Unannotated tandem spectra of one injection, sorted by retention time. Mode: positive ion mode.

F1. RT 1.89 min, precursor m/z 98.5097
strong (>30%): 87.0040
medium (5-30%): 77.9986 84.9453 96.0061
weak (<5%): 80.0008 81.9997 82.9942 88.9523 97.0081

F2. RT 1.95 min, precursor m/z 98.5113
strong (>30%): 77.9979 87.0034
medium (5-30%): 78.9980 82.9950 88.0059 95.9888 96.0108 97.0024

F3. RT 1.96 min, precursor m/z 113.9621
strong (>30%): 90.9474 113.9632
medium (5-30%): 100.9431 108.9575
weak (<5%): 89.9673 99.0039 101.9392 104.9720 112.0301

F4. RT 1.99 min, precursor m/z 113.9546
strong (>30%): 90.9469 100.9438
medium (5-30%): 88.0121 108.9566

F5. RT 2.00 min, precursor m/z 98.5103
strong (>30%): 87.0043
medium (5-30%): 77.0007 77.9982 78.9982 82.9982 88.0045 89.0048 96.0084

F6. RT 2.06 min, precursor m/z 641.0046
strong (>30%): 602.0257 641.0008
medium (5-30%): 204.9532 223.9187 306.7628 367.2365 411.1970 434.6804 501.7826 535.6655

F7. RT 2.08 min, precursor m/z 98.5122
strong (>30%): 77.9987 87.0029
medium (5-30%): 82.9976 87.0590 88.0048 96.0090

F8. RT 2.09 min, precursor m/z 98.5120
strong (>30%): 87.0045 96.0092
medium (5-30%): 77.9998 86.0081 90.0059 95.0114
weak (<5%): 97.0098

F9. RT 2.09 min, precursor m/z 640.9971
strong (>30%): 212.9211 294.9802 373.9601 478.9157 561.8693 582.0041 602.0180 641.0046
medium (5-30%): 227.9629 268.9366

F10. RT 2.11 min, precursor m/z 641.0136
strong (>30%): 381.9296 551.1617 641.0098
medium (5-30%): 267.9478 314.1828 349.9603 538.0061 544.5750 587.7239 626.1135

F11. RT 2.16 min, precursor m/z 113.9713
strong (>30%): 90.9469 100.9429
medium (5-30%): 91.9460
weak (<5%): 80.9950 84.0178 101.9427 108.9601 111.9651

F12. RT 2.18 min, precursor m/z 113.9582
strong (>30%): 90.9483 100.9422
weak (<5%): 88.9512 91.0217

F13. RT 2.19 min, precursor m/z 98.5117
strong (>30%): 77.9986 87.0041 96.0080
medium (5-30%): 77.0007 88.0097 97.0097

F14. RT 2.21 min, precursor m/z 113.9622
strong (>30%): 90.9472 113.9632
medium (5-30%): 100.9430
weak (<5%): 90.0006 90.9987 91.9500 102.9467 108.9570

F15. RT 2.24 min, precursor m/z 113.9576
strong (>30%): 90.9474 100.9422
medium (5-30%): 108.9594

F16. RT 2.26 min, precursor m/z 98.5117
strong (>30%): 87.0047 96.0088
medium (5-30%): 74.9527 77.9982 86.0059 88.0033 90.9462 90.9904 95.0096 97.0079

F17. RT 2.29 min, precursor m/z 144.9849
strong (>30%): 121.9662 131.9622
medium (5-30%): 91.9536 104.0070 122.0169 122.9708 144.9813
weak (<5%): 97.0061 115.9392 140.9490

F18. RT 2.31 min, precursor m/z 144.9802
strong (>30%): 121.9659 131.9613 144.9822
medium (5-30%): 97.9740 117.9763 118.9654 121.0157 122.0203 125.9637 130.9571

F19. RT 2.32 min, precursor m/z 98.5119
strong (>30%): 87.0039
medium (5-30%): 77.9996 82.9972 90.9474 96.0097 97.0034
weak (<5%): 88.0035 89.9586

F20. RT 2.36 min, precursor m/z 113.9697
strong (>30%): 90.9468 100.9427
weak (<5%): 83.0596 85.0794 90.9978 91.0552 95.0498

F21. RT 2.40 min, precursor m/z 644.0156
strong (>30%): 644.0133
medium (5-30%): 348.9580 353.8832 393.9720 448.8210 596.4449 601.1110 602.0242 641.0054
weak (<5%): 519.6809

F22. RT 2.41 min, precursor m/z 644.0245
strong (>30%): 268.9778 281.7816 516.1279 542.0076 568.5363 576.4288 587.2070 602.0173 622.0244 642.5090

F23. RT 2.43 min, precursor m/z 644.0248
strong (>30%): 133.0876 227.9346 414.6813 457.9742 480.7674 490.3135 495.7798 558.0461 558.6688 622.0408

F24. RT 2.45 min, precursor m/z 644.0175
strong (>30%): 644.0108
medium (5-30%): 151.9422 290.0130 361.8804 498.0337 601.1471 630.9977 635.5772 640.9873 641.4954

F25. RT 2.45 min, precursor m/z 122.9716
strong (>30%): 99.9483 113.9625
medium (5-30%): 90.9475 91.9445 109.9464 110.0159 114.9631 115.9395 117.9596
weak (<5%): 108.9564

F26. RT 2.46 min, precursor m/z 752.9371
strong (>30%): 602.0226 711.9138 729.9368
medium (5-30%): 437.9743 540.0071 622.0309 709.9230 729.8885 731.9263 747.9462

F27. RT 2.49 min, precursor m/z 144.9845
strong (>30%): 121.9646 131.9628 144.9821
medium (5-30%): 84.9598 118.9420 120.9718 122.0164 122.9610 123.9644 125.0406

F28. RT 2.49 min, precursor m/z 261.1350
strong (>30%): 99.0436 127.0445 178.9443 191.0012 193.0140 220.9460 230.8702 236.8799 238.9761 240.2765

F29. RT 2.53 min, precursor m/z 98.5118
strong (>30%): 77.9996 87.0040 96.0094
medium (5-30%): 79.0203 82.9993 88.9540 91.9988
weak (<5%): 90.9376 97.0086

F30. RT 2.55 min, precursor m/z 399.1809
strong (>30%): 115.9584 356.9942 367.0005 368.0011 377.0034 378.0037
medium (5-30%): 113.9613 335.9958 357.9971 378.9973

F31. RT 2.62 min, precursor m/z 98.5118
strong (>30%): 87.0039
medium (5-30%): 77.9982 82.9967 90.0035 96.0104 97.0097
weak (<5%): 84.9471 87.9972 95.0128

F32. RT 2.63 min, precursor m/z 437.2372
strong (>30%): 437.2372
medium (5-30%): 170.0033 247.9285 277.2982 309.8896 360.1106 362.7946 398.9385 403.9885 416.8269

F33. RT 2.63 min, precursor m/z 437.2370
strong (>30%): 437.2350
medium (5-30%): 134.9269 192.9032 204.9066 310.1918 311.1594 319.2712 334.8080 398.3081 418.8394

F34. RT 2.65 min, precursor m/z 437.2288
strong (>30%): 214.0599 316.9368 354.3365 362.0335 365.8085 370.2024 373.9730 394.0049 409.0262 415.9985

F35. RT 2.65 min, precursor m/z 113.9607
strong (>30%): 113.9633
medium (5-30%): 90.9474 100.9434
weak (<5%): 89.9659 91.9490 102.0105 108.9577

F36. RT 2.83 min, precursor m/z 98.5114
strong (>30%): 77.9996 87.0037
medium (5-30%): 82.9972 86.0043 88.0053 89.0019 91.0211 93.0044 96.0085 97.0095

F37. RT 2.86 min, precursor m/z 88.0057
strong (>30%): 77.0009 77.9997 86.0060
medium (5-30%): 82.8894 82.9955

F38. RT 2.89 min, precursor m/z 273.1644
strong (>30%): 273.1674
medium (5-30%): 114.9690 152.9705 157.0251 165.9750 174.9013 216.9105 228.9600 248.8934 266.9626

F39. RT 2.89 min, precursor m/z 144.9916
strong (>30%): 121.9660 131.9599
medium (5-30%): 117.9337
weak (<5%): 105.9486 116.9705 118.9379 119.9774 122.0193 133.9467 142.9290

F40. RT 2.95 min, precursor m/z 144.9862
strong (>30%): 121.9663 131.9624
medium (5-30%): 125.0193
weak (<5%): 86.0974 100.0715 116.0012 122.0152 123.9564 127.9464 132.9655

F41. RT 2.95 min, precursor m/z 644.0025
strong (>30%): 341.1750 436.1444 442.7092 501.8415 545.7988 602.0220 604.2676 605.9605 623.0172 641.0224

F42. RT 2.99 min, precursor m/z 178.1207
strong (>30%): 178.1227
medium (5-30%): 119.0507 134.9586 135.9283 163.1321
weak (<5%): 116.9633 128.9496 133.9725 135.9040 136.9340

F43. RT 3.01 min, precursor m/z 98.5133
strong (>30%): 87.0035
medium (5-30%): 77.0011 77.0202 77.9788 77.9999 82.9964 83.9977 88.0043 89.0757 96.0093

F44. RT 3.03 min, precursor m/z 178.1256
strong (>30%): 119.0486 178.1227
medium (5-30%): 77.0059 90.9465 115.9806 131.0018 131.9255 136.9282 149.0132 163.1317

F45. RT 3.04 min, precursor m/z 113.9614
strong (>30%): 90.9472 113.9639
medium (5-30%): 100.9425
weak (<5%): 91.9456 97.9681 108.9590

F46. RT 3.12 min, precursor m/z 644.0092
strong (>30%): 644.0130
medium (5-30%): 130.9612 274.9417 282.9765 439.3073 494.0019 602.0323 603.0318 641.0047 641.5125

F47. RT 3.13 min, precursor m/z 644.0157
strong (>30%): 641.0113 644.0082
medium (5-30%): 274.9333 292.8151 343.7463 351.8416 472.7867 602.0195 603.0239 641.5149

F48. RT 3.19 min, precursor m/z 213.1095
strong (>30%): 172.9585 213.1093
medium (5-30%): 113.0590 125.9886 131.9300 132.9315 149.9403 154.1316
weak (<5%): 129.9376 171.9653

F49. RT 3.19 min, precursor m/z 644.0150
strong (>30%): 644.0089
medium (5-30%): 318.9475 530.6600 575.3312 577.2969 579.6708 580.6857 615.8027 631.4623 642.0033

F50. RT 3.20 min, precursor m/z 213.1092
strong (>30%): 131.9303 213.1092
medium (5-30%): 84.9580 139.0720 149.9415 162.0062 170.9144 170.9611 172.9556 198.0406

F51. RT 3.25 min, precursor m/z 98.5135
strong (>30%): 77.9987 87.0039 96.0088
medium (5-30%): 83.9968
weak (<5%): 82.9959 84.9467 91.9987

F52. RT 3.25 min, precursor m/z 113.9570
strong (>30%): 90.9478 100.9425
medium (5-30%): 91.0008 108.9576
weak (<5%): 82.9823 91.9509 101.0865

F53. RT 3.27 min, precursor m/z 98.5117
strong (>30%): 87.0033
medium (5-30%): 77.9969 83.9973 97.0014

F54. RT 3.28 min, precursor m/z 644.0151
strong (>30%): 644.0115
medium (5-30%): 282.9991 319.2971 455.9914 553.0494 579.9099 582.0305 640.9513 641.0037 641.4952

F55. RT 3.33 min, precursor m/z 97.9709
strong (>30%): 87.0033
medium (5-30%): 77.9985 81.9390 93.0586 96.0103 97.9685

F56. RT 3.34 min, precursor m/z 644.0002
strong (>30%): 644.0035
medium (5-30%): 225.8518 248.8221 329.9934 412.0295 426.2004 505.8489 514.7899 594.3152 641.0087

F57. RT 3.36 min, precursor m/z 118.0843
strong (>30%): 118.0868
medium (5-30%): 76.9318 78.0008 106.9948 115.0551
weak (<5%): 90.9038 104.9389 115.0326

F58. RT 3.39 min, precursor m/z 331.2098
strong (>30%): 331.2096
medium (5-30%): 329.1913
weak (<5%): 170.8676 199.1071 233.8705 248.8657 271.0700 282.8833 305.1048 329.1288

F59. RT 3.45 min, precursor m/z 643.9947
strong (>30%): 115.9590 250.9440 261.8464 283.0215 532.0456 561.8284 569.5627 582.2675 602.0151 641.9993

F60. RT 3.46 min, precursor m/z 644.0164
strong (>30%): 644.0170
medium (5-30%): 171.0683 273.0548 315.9037 395.7144 486.2163 537.8195 558.0075 563.0060 589.9276

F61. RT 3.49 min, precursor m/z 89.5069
strong (>30%): 87.0042
medium (5-30%): 77.9988 88.0042
weak (<5%): 82.9966 86.0054

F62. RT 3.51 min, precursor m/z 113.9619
strong (>30%): 90.9474 113.9638
medium (5-30%): 100.9435
weak (<5%): 89.9658 91.9473 94.0220 101.9468 108.9557

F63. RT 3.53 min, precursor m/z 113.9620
strong (>30%): 90.9474 113.9636
medium (5-30%): 100.9440
weak (<5%): 81.9957 84.0166 88.9499 89.9541 91.0004 91.9478 108.9576

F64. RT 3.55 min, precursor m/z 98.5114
strong (>30%): 77.9980 87.0041
medium (5-30%): 74.9514 78.9946 82.9971 90.9461 96.0114 97.0002

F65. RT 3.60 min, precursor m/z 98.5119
strong (>30%): 77.9987 87.0051
medium (5-30%): 79.0011 82.9981 86.0058 89.0030 96.0096 97.0033

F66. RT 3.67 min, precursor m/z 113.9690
strong (>30%): 90.9476 100.9431
medium (5-30%): 91.9494
weak (<5%): 89.9636 101.9437 103.0079

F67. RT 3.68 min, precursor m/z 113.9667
strong (>30%): 90.9468 113.9632
medium (5-30%): 100.9423
weak (<5%): 90.0000 90.9995 94.0277 108.9567

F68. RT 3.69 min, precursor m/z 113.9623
strong (>30%): 90.9469 113.9630
medium (5-30%): 100.9427 108.9571
weak (<5%): 86.0593 93.0059 103.0122 103.9569

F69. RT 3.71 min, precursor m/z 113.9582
strong (>30%): 90.9473 100.9429
weak (<5%): 89.9631 90.9147 92.8635 92.9490 101.9438 108.9483

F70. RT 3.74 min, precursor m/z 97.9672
strong (>30%): 87.0044
medium (5-30%): 77.0021 77.9968 81.9955 82.9964 84.9356 90.9443 96.0093 97.9675
weak (<5%): 87.0867

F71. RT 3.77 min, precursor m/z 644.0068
strong (>30%): 644.0065
medium (5-30%): 262.0203 348.7807 360.8279 405.1853 540.3320 564.7227 625.2961 639.9720 641.0074

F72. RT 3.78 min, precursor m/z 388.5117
strong (>30%): 151.9795 203.9043 236.9288 300.7958 312.8443 322.9453 343.2880 349.2714 366.9940 379.0093

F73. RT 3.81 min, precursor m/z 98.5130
strong (>30%): 87.0047 96.0109
medium (5-30%): 82.9935 90.9469 97.0036

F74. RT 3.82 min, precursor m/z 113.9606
strong (>30%): 90.9468 113.9634
medium (5-30%): 100.9429
weak (<5%): 90.0029 91.9524 98.9436 108.9590 111.0146

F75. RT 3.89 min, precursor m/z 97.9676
strong (>30%): 77.9993 87.0036 96.0096
medium (5-30%): 74.9548 81.9964 82.9977 86.0062 97.9662

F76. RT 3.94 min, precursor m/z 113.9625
strong (>30%): 90.9471 100.9430 113.9631
weak (<5%): 80.9927 82.9978 90.9993 95.0111 101.9424 104.9508 108.9580

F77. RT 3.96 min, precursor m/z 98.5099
strong (>30%): 77.9993 87.0043
medium (5-30%): 78.9993 80.0001 81.9355 82.9947 88.0016 96.0059

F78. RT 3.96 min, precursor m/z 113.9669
strong (>30%): 90.9477 100.9429
medium (5-30%): 83.0545 91.0007 91.9970
weak (<5%): 81.9948 91.0413 96.9391 104.0152 108.9593

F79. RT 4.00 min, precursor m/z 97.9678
strong (>30%): 87.0043 96.0103
medium (5-30%): 74.9563 78.9982 82.9979 86.0048 88.0060

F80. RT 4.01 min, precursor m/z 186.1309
strong (>30%): 145.1021 163.1147
medium (5-30%): 99.0615 103.0105 117.9773 127.0938 145.9285 164.1166 181.1188 186.1291

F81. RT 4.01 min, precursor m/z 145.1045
strong (>30%): 121.9657 131.9605
weak (<5%): 99.0634 103.9560 122.0188 123.9624

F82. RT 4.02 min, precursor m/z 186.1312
strong (>30%): 145.1055 163.1140
medium (5-30%): 89.0419 127.0948 146.1107 161.9696 163.9407 164.1206 181.1270 186.1292

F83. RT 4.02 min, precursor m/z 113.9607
strong (>30%): 90.9475 113.9635
medium (5-30%): 100.9428
weak (<5%): 92.0001 99.9600 108.9579

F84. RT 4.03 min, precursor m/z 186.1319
strong (>30%): 127.0938 145.1040 163.1154
medium (5-30%): 127.9783 128.9534 145.9517 161.9731 164.1180 181.1281 186.1290

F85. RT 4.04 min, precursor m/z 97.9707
strong (>30%): 87.0034
medium (5-30%): 76.9997 77.9988 78.9996 82.9965 90.9487 95.9799 96.0091 97.9677

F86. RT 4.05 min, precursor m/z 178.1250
strong (>30%): 178.1229
medium (5-30%): 96.0486 135.9276 141.9622 150.9513 152.9674 154.9613 168.9305
weak (<5%): 119.0640 160.9666

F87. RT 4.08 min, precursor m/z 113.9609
strong (>30%): 113.9638
medium (5-30%): 90.9475 100.9430
weak (<5%): 91.9983 92.9517 95.9954 99.0077 99.9424 101.9431 108.9580

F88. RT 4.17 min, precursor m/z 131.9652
strong (>30%): 86.0987 88.0098 90.9011 108.9119 113.9624 118.9866 121.9668 131.9622
medium (5-30%): 115.9677 122.0196

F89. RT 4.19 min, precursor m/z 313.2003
strong (>30%): 266.9099 313.1991
medium (5-30%): 84.9568 97.9723 112.8996 163.1082 174.9027 214.8784 219.0624 223.8902

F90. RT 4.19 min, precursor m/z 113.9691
strong (>30%): 90.9471 100.9427
medium (5-30%): 108.9593
weak (<5%): 81.9950 85.9465 91.0014 92.9544 97.9661 100.8533 101.9424

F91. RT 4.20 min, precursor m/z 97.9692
strong (>30%): 87.0043
medium (5-30%): 77.9981 78.9999 82.9963 88.0029 90.9449 96.0090 97.9685

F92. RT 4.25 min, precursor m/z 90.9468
strong (>30%): 87.0037 88.0045
medium (5-30%): 75.9970 77.9980 78.9986 82.0137 82.9980 88.0256
weak (<5%): 89.0033

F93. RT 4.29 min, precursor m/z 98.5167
strong (>30%): 77.9992 87.0041
medium (5-30%): 78.9554 82.9943 86.0067 90.9493 96.0087

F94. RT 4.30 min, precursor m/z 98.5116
strong (>30%): 77.9981 87.0046
medium (5-30%): 77.0031 82.9977 86.0073 90.9462 96.0098 97.0104
weak (<5%): 89.0029 90.0069

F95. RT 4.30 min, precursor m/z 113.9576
strong (>30%): 90.9471 100.9435
weak (<5%): 81.9983 82.9792 82.9936 89.9643 91.9476 103.0058

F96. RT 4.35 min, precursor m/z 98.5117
strong (>30%): 87.0040
medium (5-30%): 78.0014 82.0006 82.9961 88.0054 88.9530 90.9357 96.0107

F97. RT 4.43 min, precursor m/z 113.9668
strong (>30%): 90.9481 113.9634
medium (5-30%): 100.9433
weak (<5%): 87.0447 89.9986 108.9569

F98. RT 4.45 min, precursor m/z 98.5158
strong (>30%): 87.0044 96.0090
medium (5-30%): 78.0000 82.9962 86.0085 88.0029 90.0079 90.9494
weak (<5%): 86.9759 88.9530

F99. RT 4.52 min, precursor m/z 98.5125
strong (>30%): 77.9984 87.0035
medium (5-30%): 77.0034 78.9946 82.9972 83.9965 88.9990 90.9472 96.0102 97.0096

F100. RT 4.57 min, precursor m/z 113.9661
strong (>30%): 90.9476 100.9434 113.9633
weak (<5%): 80.9935 89.9988 91.9911 101.9440 108.9585 109.0167 109.9597

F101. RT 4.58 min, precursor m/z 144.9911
strong (>30%): 121.9659 131.9618
weak (<5%): 103.9571 122.9718 123.9649 133.9575

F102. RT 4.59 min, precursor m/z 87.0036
strong (>30%): 87.0038
medium (5-30%): 75.0104 77.0011 78.0005 82.9971
weak (<5%): 81.9984

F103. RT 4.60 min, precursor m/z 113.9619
strong (>30%): 90.9474 100.9429 113.9632
medium (5-30%): 108.9574
weak (<5%): 91.9456 98.0112 100.8955 101.0106 102.9408

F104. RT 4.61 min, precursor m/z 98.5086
strong (>30%): 77.9999 87.0035 96.0098
medium (5-30%): 82.9968 86.0056 89.9620 90.0102 90.9480 90.9902

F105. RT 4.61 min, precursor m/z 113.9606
strong (>30%): 90.9474 100.9430 113.9633
medium (5-30%): 108.9582
weak (<5%): 83.0592 91.0024 101.9328 102.0090 105.0120

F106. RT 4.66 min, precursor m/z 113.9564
strong (>30%): 90.9472 100.9430
medium (5-30%): 91.0009
weak (<5%): 103.0074 108.9557

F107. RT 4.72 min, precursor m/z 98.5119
strong (>30%): 77.9984 87.0035
medium (5-30%): 82.9968 86.0066 88.0041 90.9467 96.0064

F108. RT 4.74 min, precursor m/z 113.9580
strong (>30%): 90.9482 100.9431
medium (5-30%): 101.9401 102.0094 108.9614
weak (<5%): 89.9991 91.0010 99.0074 103.9392 108.0123

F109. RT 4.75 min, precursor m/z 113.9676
strong (>30%): 90.9474 100.9434
medium (5-30%): 108.9576
weak (<5%): 91.9956 93.9604 103.9437

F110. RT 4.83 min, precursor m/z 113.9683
strong (>30%): 90.9479 100.9428
medium (5-30%): 108.9588
weak (<5%): 90.0016 91.0020 99.0064 100.0061 104.0276

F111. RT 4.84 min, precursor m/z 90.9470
strong (>30%): 88.0039
medium (5-30%): 77.9969 78.9996 79.9952 87.0043 88.0565 89.0018

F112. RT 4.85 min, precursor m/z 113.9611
strong (>30%): 90.9475 113.9630
medium (5-30%): 100.9433
weak (<5%): 91.0035 91.9506 97.0172 99.0057 104.0122 108.9611 111.0155

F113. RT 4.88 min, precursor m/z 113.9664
strong (>30%): 90.9470 113.9630
medium (5-30%): 100.9426
weak (<5%): 91.9486 102.0047 108.9569

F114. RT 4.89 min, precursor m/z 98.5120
strong (>30%): 77.9974 87.0044
medium (5-30%): 86.0076 90.9452 96.0114 97.0092

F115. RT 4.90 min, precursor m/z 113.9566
strong (>30%): 90.9473 100.9432
medium (5-30%): 108.9577
weak (<5%): 85.0616 86.0376 101.9406

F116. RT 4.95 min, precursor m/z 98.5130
strong (>30%): 77.9989 87.0042 96.0087
medium (5-30%): 78.9961 82.9960 88.0043
weak (<5%): 74.9523 87.1209 90.9465 97.0119

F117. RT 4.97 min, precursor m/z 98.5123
strong (>30%): 77.9990 87.0038 96.0102
medium (5-30%): 82.9960 88.0025 97.0066

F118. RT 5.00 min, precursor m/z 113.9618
strong (>30%): 90.9471 100.9431 113.9633
weak (<5%): 74.9360 90.9179 91.9945 101.9458 108.9582

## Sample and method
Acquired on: maXis
Study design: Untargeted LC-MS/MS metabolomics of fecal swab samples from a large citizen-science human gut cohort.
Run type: blank
Title: AmericanGut3K dataset
Accession: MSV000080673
